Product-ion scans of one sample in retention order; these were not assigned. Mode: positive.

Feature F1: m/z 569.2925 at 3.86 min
140.0702 (6), 246.9526 (2), 259.0809 (2), 457.2111 (6), 466.3574 (2), 471.2236 (5), 498.5970 (2), 569.2930 (100)

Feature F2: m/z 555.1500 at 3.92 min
145.0305 (19), 153.0192 (7), 169.0519 (16), 177.0548 (100), 181.0501 (26), 208.0758 (14), 226.0865 (11), 256.0770 (16), 284.0678 (42), 285.0757 (14), 299.0542 (60), 312.0670 (16), 315.0554 (18), 329.0657 (56), 330.0720 (24), 331.0806 (91), 332.0898 (15), 555.1494 (67)

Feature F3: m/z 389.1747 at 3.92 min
81.0704 (3), 93.0704 (3), 95.0860 (2), 116.0169 (3), 147.1182 (3), 149.0235 (100), 167.0362 (11), 178.1244 (2), 208.1368 (5), 236.1141 (5), 240.1597 (9), 254.1252 (6), 268.1403 (7), 286.1498 (4), 311.1465 (7), 325.1775 (10), 371.1639 (31), 372.1715 (9)

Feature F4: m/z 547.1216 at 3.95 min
81.0706 (2), 86.0970 (3), 95.0500 (2), 121.0659 (3), 147.0453 (2), 177.0575 (3), 184.0732 (27), 187.0369 (14), 201.0521 (22), 218.0547 (14), 352.0552 (55), 353.0600 (16), 367.7726 (2), 405.0618 (2), 423.0800 (2), 428.2504 (3), 529.1149 (2), 547.1205 (100)

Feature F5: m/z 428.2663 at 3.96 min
81.0706 (3), 95.0864 (2), 102.0920 (2), 105.0709 (3), 123.1176 (2), 136.0618 (100), 137.0667 (4), 140.0697 (2), 145.1027 (3), 175.1151 (2), 198.1870 (3), 207.1400 (4), 272.2243 (2), 340.3285 (3), 428.2665 (27)

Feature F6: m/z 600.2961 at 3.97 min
81.0709 (20), 95.0866 (17), 109.1026 (5), 168.0865 (6), 170.1018 (13), 231.0454 (6), 270.1060 (8), 272.1226 (21), 282.1570 (23), 350.2224 (15), 368.2306 (6), 373.2407 (8), 384.1790 (28), 385.1842 (16), 453.2420 (100), 454.2435 (32), 455.2553 (40), 525.2703 (7)

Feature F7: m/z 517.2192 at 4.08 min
81.0705 (2), 134.9827 (3), 137.0612 (8), 143.0871 (3), 271.0630 (5), 277.1819 (2), 305.1068 (2), 349.2043 (10), 351.1909 (6), 369.2011 (4), 403.1830 (3), 405.1753 (4), 405.2249 (100), 406.2289 (26), 407.2328 (2), 423.2432 (3), 487.1808 (2), 517.2173 (19)

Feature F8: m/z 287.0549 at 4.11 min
81.0706 (1), 84.9605 (1), 90.9767 (17), 121.0294 (1), 124.0882 (1), 137.0616 (1), 153.0202 (1), 165.0194 (1), 165.1156 (2), 186.9705 (1), 202.1093 (1), 220.9346 (6), 240.9106 (2), 287.0546 (100)

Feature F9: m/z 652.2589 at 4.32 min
191.0184 (10), 201.0193 (15), 219.0306 (8), 222.0585 (10), 229.0518 (9), 255.0317 (12), 268.0621 (16), 286.0740 (10), 294.0443 (8), 312.0492 (100), 328.1074 (32), 330.0657 (24), 363.1905 (18), 379.1662 (21), 523.2252 (25), 524.2250 (8), 577.2380 (11), 652.2607 (85)

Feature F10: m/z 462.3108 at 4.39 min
81.0708 (3), 93.0707 (2), 105.0700 (22), 106.0740 (2), 113.0011 (1), 121.0648 (13), 133.1019 (2), 136.0618 (100), 137.0666 (6), 287.1797 (3), 288.1956 (5), 320.2215 (30), 321.2308 (7), 336.2169 (8), 337.2244 (1), 430.2922 (3), 444.3090 (6), 462.3089 (35)

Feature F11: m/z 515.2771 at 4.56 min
81.0707 (5), 112.9998 (26), 119.0868 (7), 134.9818 (7), 135.0820 (5), 140.0698 (5), 147.1185 (5), 177.1279 (7), 179.1433 (7), 187.0390 (6), 225.0432 (10), 243.0571 (6), 329.2466 (20), 330.2556 (5), 349.2412 (10), 403.2850 (19), 404.2956 (5), 405.2611 (100)

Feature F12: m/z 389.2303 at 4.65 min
105.0708 (2), 121.0665 (5), 149.0234 (100), 166.0519 (2), 167.0363 (9), 193.1226 (7), 202.1105 (1), 213.0821 (2), 229.0778 (4), 269.1104 (5), 287.1180 (1), 331.1640 (4), 348.2201 (2), 349.1686 (13), 350.1788 (2), 358.2057 (3), 385.1568 (1), 389.2292 (48)

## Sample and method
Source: Zea mays with Bacillus subtilis
Mass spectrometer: Q-Exactive
Study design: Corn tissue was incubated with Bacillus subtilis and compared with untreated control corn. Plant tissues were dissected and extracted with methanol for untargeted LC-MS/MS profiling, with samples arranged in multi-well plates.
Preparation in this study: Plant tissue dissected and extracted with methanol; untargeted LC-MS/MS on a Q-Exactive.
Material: corn plant tissue
Extract: methanol
Treatment: Bacillus subtilis inoculation
Data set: Corn-Bacillus Interaction V
Keywords: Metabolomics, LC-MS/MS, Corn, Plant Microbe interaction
